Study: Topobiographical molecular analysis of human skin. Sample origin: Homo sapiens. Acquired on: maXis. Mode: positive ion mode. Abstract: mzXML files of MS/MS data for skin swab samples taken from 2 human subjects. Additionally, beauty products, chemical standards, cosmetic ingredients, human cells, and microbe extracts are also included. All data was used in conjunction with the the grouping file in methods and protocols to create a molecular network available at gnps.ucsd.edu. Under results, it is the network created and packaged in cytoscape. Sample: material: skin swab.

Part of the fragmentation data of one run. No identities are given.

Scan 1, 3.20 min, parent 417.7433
m/z intensidade
417.742 100.0
133.086 90.6
406.248 85.8
414.760 70.6
406.751 66.6
188.102 56.2
177.111 51.2
415.261 51.2
233.080 39.1
254.142 39.0

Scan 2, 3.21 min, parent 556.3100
m/z intensidade
556.307 100.0
553.828 62.0
554.330 43.1
545.820 26.7
545.319 24.2
133.085 13.6
546.318 9.8
305.155 9.5
503.276 8.8
481.262 8.6

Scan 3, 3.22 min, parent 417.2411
m/z intensidade
417.239 100.0
133.086 52.9
221.139 51.5
414.761 47.8
406.249 46.9
406.750 38.7
177.111 31.2
415.261 30.5
254.141 21.4
199.126 20.3

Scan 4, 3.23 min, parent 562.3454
m/z intensidade
553.830 100.0
562.344 81.0
556.309 62.0
554.333 52.2
556.809 35.1
437.237 23.2
554.833 21.7
557.310 16.7
481.261 15.3
133.086 14.3

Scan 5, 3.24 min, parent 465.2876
m/z intensidade
456.773 100.0
459.250 99.8
465.285 57.2
459.751 43.9
457.273 39.9
448.258 24.1
457.774 17.2
448.762 14.0
133.085 12.3
460.252 8.2

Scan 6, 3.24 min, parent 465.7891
m/z intensidade
459.250 100.0
456.772 87.6
457.273 49.5
459.748 39.7
465.785 27.9
457.775 20.6
448.261 14.8
437.235 13.5
133.086 10.8
448.761 10.2

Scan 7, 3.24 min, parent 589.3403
m/z intensidade
586.833 100.0
587.336 82.8
578.320 70.0
578.823 65.9
586.304 39.0
587.835 26.0
579.323 22.7
133.086 15.9
393.209 15.2
305.157 15.2

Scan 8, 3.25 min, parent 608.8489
m/z intensidade
608.846 100.0
600.335 32.7
600.837 25.4
597.859 24.9
606.868 24.6
606.367 21.3
598.359 17.9
133.085 15.0
437.235 12.1
601.335 9.5

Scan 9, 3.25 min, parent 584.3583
m/z intensidade
584.357 100.0
575.844 86.9
578.321 77.7
578.822 57.9
576.346 44.9
133.085 21.5
576.846 18.6
437.235 18.4
579.323 15.3
393.212 13.9

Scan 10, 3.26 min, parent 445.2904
m/z intensidade
436.774 100.0
439.253 97.9
445.287 59.2
437.277 49.6
133.085 28.6
439.753 28.2
428.259 26.4
177.111 16.8
428.763 13.9
437.241 12.5

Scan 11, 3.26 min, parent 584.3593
m/z intensidade
584.357 100.0
578.321 76.9
575.842 55.5
578.823 39.2
437.234 30.0
576.345 27.4
133.085 20.8
576.845 18.8
579.325 16.1
393.209 15.9

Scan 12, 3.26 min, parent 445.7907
m/z intensidade
439.252 100.0
436.775 75.2
437.278 39.1
439.754 32.7
428.261 24.0
133.086 22.5
445.788 16.8
437.776 14.4
177.112 13.9
437.239 12.3

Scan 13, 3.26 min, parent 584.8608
m/z intensidade
578.321 100.0
575.844 97.7
578.821 75.2
584.858 60.6
576.346 42.8
133.087 37.0
576.848 28.7
393.208 25.4
437.235 24.5
579.323 19.0

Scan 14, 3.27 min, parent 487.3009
m/z intensidade
478.785 100.0
481.263 77.2
487.298 77.1
479.287 41.0
481.765 34.8
479.788 18.8
470.273 16.4
133.086 9.5
482.266 8.8
470.773 7.9

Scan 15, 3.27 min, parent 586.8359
m/z intensidade
586.832 100.0
578.322 56.9
575.843 37.4
584.355 33.5
578.823 27.2
584.855 23.6
133.086 23.4
261.128 15.2
576.346 15.1
579.321 13.0

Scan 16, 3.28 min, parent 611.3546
m/z intensidade
608.844 100.0
609.347 82.9
600.334 56.6
600.834 44.1
608.318 40.2
609.848 35.0
133.086 24.5
601.339 18.3
437.235 15.9
177.111 11.9

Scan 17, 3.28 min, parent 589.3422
m/z intensidade
589.341 100.0
586.832 22.2
587.333 17.6
578.316 13.1
133.086 11.4
587.835 7.2
586.303 6.4
578.824 5.3
579.324 4.3
195.121 3.8

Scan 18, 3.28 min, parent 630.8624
m/z intensidade
630.858 100.0
628.382 36.4
628.884 34.6
622.345 30.0
619.866 24.8
622.847 18.3
133.084 15.3
481.258 11.6
437.236 11.4
620.367 9.7

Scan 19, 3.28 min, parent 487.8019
m/z intensidade
478.785 100.0
481.262 89.6
487.800 57.3
479.287 53.6
481.765 34.7
479.785 21.0
482.266 18.3
133.086 15.7
470.269 14.6
349.183 9.9

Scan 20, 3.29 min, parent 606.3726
m/z intensidade
606.369 100.0
600.333 76.2
597.856 66.4
598.357 40.7
600.836 30.1
133.085 22.6
598.860 17.8
437.232 16.7
305.158 16.1
393.211 13.3

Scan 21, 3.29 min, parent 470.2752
m/z intensidade
470.276 100.0
461.265 82.4
461.767 29.0
177.112 28.2
133.086 27.3
458.788 24.7
459.287 22.5
467.298 22.1
459.247 17.8
307.179 15.8

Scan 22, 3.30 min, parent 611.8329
m/z intensidade
611.830 100.0
609.348 72.8
608.846 72.3
600.334 47.0
609.848 36.8
600.835 28.0
608.320 18.4
601.338 15.6
437.232 10.6
481.263 9.7

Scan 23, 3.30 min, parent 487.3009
m/z intensidade
481.265 100.0
478.783 90.5
487.297 85.1
479.287 66.7
481.763 30.2
470.275 18.4
393.221 14.4
133.084 12.9
470.771 12.3
482.757 12.3

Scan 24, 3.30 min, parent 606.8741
m/z intensidade
606.870 100.0
597.857 91.1
600.335 75.2
600.833 49.1
598.358 43.3
437.235 37.1
133.086 30.8
393.210 21.5
601.336 19.8
481.261 18.7

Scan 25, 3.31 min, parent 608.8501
m/z intensidade
608.847 100.0
606.371 32.6
600.333 28.1
606.871 25.4
597.857 19.3
600.834 18.1
133.085 17.3
598.358 14.5
601.335 8.7
589.341 7.6

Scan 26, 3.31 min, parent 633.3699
m/z intensidade
630.858 100.0
631.362 88.4
630.329 38.4
631.863 38.4
622.349 27.9
622.849 23.0
133.086 19.9
177.111 13.7
623.349 10.3
349.186 8.0

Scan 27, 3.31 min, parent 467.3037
m/z intensidade
458.787 100.0
461.265 47.2
467.299 41.6
459.286 38.6
461.766 22.8
450.275 18.9
456.766 12.9
450.771 12.5
133.084 9.3
465.788 8.9

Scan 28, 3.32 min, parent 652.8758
m/z intensidade
652.871 100.0
650.395 51.6
650.897 40.8
644.359 18.1
642.382 16.8
133.087 14.1
437.233 11.6
641.883 9.1
481.259 8.9
393.210 8.6

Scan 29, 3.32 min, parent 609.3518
m/z intensidade
609.349 100.0
133.086 60.8
600.336 49.9
606.371 39.5
606.869 31.8
600.831 28.6
598.359 24.0
195.123 22.2
597.855 22.2
375.202 21.6

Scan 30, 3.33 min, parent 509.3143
m/z intensidade
509.311 100.0
500.799 80.5
503.276 64.6
501.300 44.0
503.778 27.8
501.800 18.7
133.085 16.1
492.287 12.4
504.280 11.2
111.045 10.1

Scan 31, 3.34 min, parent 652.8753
m/z intensidade
652.870 100.0
650.396 45.4
133.085 34.5
644.362 28.1
641.881 23.5
650.895 22.7
644.864 12.4
177.113 12.2
261.128 12.2
437.233 12.0

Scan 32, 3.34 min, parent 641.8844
m/z intensidade
641.881 100.0
639.351 18.2
633.374 16.3
638.840 15.6
133.085 14.8
638.312 10.9
630.334 10.8
633.871 9.2
639.839 8.3
640.344 7.8

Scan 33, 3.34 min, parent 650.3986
m/z intensidade
650.396 100.0
641.883 29.3
642.385 25.2
644.364 22.0
133.086 16.8
644.859 11.8
481.263 11.2
349.184 10.1
305.157 9.9
287.148 9.2

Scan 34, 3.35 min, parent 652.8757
m/z intensidade
652.872 100.0
650.396 42.2
650.897 30.9
644.359 18.1
642.383 17.4
133.086 14.4
641.882 14.3
644.859 12.2
642.884 7.5
437.235 7.0

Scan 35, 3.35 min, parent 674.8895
m/z intensidade
674.885 100.0
672.408 41.5
672.910 38.7
666.374 14.7
663.895 12.4
664.396 10.0
664.898 8.1
481.261 7.8
305.156 6.6
133.086 6.5

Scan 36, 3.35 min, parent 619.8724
m/z intensidade
619.868 100.0
611.355 20.2
133.085 15.0
611.855 12.4
349.184 8.3
393.209 8.0
612.360 7.6
612.867 7.3
177.112 6.7
437.233 6.7

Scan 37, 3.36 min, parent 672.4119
m/z intensidade
672.408 100.0
663.896 31.9
666.372 21.5
666.878 18.3
133.085 16.1
664.397 13.1
481.261 11.5
393.210 11.1
437.236 10.4
177.112 9.6

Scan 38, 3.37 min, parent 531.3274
m/z intensidade
531.325 100.0
522.811 52.4
525.289 48.4
523.313 28.2
133.085 19.1
99.044 14.1
525.790 13.4
523.814 13.3
177.110 11.0
514.297 8.6

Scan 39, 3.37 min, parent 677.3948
m/z intensidade
674.882 100.0
675.387 84.6
675.888 48.0
674.355 43.4
666.373 36.8
133.086 30.4
393.210 11.7
437.235 11.0
666.874 11.0
177.113 10.4

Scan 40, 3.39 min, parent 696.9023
m/z intensidade
696.898 100.0
694.419 52.1
694.920 34.8
133.086 23.6
481.259 9.6
685.908 9.1
525.287 8.2
305.157 8.1
688.389 7.6
688.889 7.6

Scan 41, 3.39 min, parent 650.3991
m/z intensidade
650.396 100.0
641.881 35.7
133.085 29.4
644.358 27.8
642.382 20.1
642.890 16.1
481.258 15.2
525.285 12.5
177.111 12.4
437.235 12.3

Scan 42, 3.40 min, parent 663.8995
m/z intensidade
663.896 100.0
133.086 15.0
655.383 9.7
655.885 6.2
305.157 6.0
349.183 5.5
177.113 5.0
437.235 4.2
656.387 3.8
261.133 3.8

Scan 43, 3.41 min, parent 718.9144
m/z intensidade
718.911 100.0
716.434 65.9
716.937 52.0
133.086 18.5
710.406 12.0
437.235 11.1
708.424 9.8
569.318 7.9
707.922 7.5
481.260 7.3

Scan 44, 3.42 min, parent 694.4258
m/z intensidade
694.423 100.0
685.909 20.8
133.086 15.9
686.412 14.7
688.386 12.1
688.887 9.1
481.260 8.4
305.158 7.2
686.909 7.0
437.235 6.8

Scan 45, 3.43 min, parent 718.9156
m/z intensidade
718.912 100.0
716.435 63.6
716.935 35.1
707.922 15.0
133.085 14.9
177.113 9.6
437.234 9.4
569.311 8.1
710.397 8.1
708.422 8.1

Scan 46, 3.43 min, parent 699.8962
m/z intensidade
696.898 100.0
697.401 71.2
697.901 33.7
696.368 13.6
688.387 13.2
133.085 11.2
481.262 10.6
525.288 9.9
688.888 8.8
305.157 6.5

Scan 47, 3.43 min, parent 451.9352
m/z intensidade
451.933 100.0
133.086 72.2
177.111 66.7
195.122 40.3
283.174 39.5
239.149 33.3
327.199 29.2
371.230 28.7
221.138 27.7
415.253 19.2

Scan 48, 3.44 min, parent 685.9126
m/z intensidade
685.909 100.0
133.086 15.2
677.395 8.9
481.259 6.2
437.232 5.4
525.289 5.3
177.113 4.1
393.209 4.0
375.200 3.6
261.130 3.3

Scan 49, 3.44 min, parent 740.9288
m/z intensidade
740.926 100.0
738.449 56.1
738.952 55.5
133.087 21.8
729.934 14.1
393.209 11.3
481.259 8.8
732.413 7.2
732.907 6.8
569.316 6.3

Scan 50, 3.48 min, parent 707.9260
m/z intensidade
707.921 100.0
133.086 18.2
177.112 13.0
699.411 12.4
481.264 9.9
569.319 9.1
365.133 8.3
437.231 8.3
700.421 8.0
525.286 7.5

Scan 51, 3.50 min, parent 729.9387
m/z intensidade
729.935 100.0
133.086 21.9
177.111 8.9
721.924 6.1
569.309 5.3
481.261 4.2
525.291 4.2
437.236 4.2
239.147 3.9
283.172 3.7

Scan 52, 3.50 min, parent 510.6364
m/z intensidade
133.086 100.0
503.288 75.4
508.958 70.2
177.111 61.9
501.966 53.9
508.606 38.9
481.265 27.4
507.308 27.1
283.175 26.0
221.137 24.8

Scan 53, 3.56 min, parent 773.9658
m/z intensidade
773.961 100.0
133.087 24.3
349.179 8.0
393.210 7.7
177.110 6.8
131.069 6.4
525.288 6.3
419.215 6.1
134.089 5.9
765.951 5.9

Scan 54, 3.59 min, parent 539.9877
m/z intensidade
539.985 100.0
133.085 46.3
177.112 19.1
221.138 18.0
538.307 17.8
283.173 14.1
371.226 13.8
415.256 12.8
536.661 12.2
327.203 11.9

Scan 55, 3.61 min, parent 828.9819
m/z intensidade
828.977 100.0
826.502 81.1
827.003 51.6
133.086 34.2
481.260 10.4
569.312 10.3
177.112 9.5
820.461 8.7
525.288 8.1
283.172 8.0

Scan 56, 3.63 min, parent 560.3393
m/z intensidade
133.085 100.0
554.995 65.5
525.288 61.3
554.656 59.7
547.315 54.5
552.984 49.2
177.110 45.5
553.314 41.9
221.136 40.8
415.255 35.6

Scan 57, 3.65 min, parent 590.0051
m/z intensidade
588.011 100.0
582.672 82.0
590.002 73.7
588.347 73.1
584.324 65.5
582.334 47.3
583.011 44.6
133.087 30.9
481.262 30.6
525.289 30.2

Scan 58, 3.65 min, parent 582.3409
m/z intensidade
133.087 100.0
582.335 96.8
580.686 88.8
575.345 57.9
577.000 44.2
575.009 43.2
221.139 41.7
177.111 41.4
371.228 34.9
577.327 34.5

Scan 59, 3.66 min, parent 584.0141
m/z intensidade
584.011 100.0
582.339 36.4
133.086 36.2
177.112 30.4
580.687 25.8
221.138 20.6
575.349 13.6
576.994 12.1
569.323 11.8
331.173 11.3

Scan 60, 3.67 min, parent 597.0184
m/z intensidade
595.361 100.0
133.086 65.9
177.111 43.6
590.022 37.1
221.135 32.6
591.345 28.8
195.119 26.5
589.690 25.4
525.287 24.2
437.232 23.9
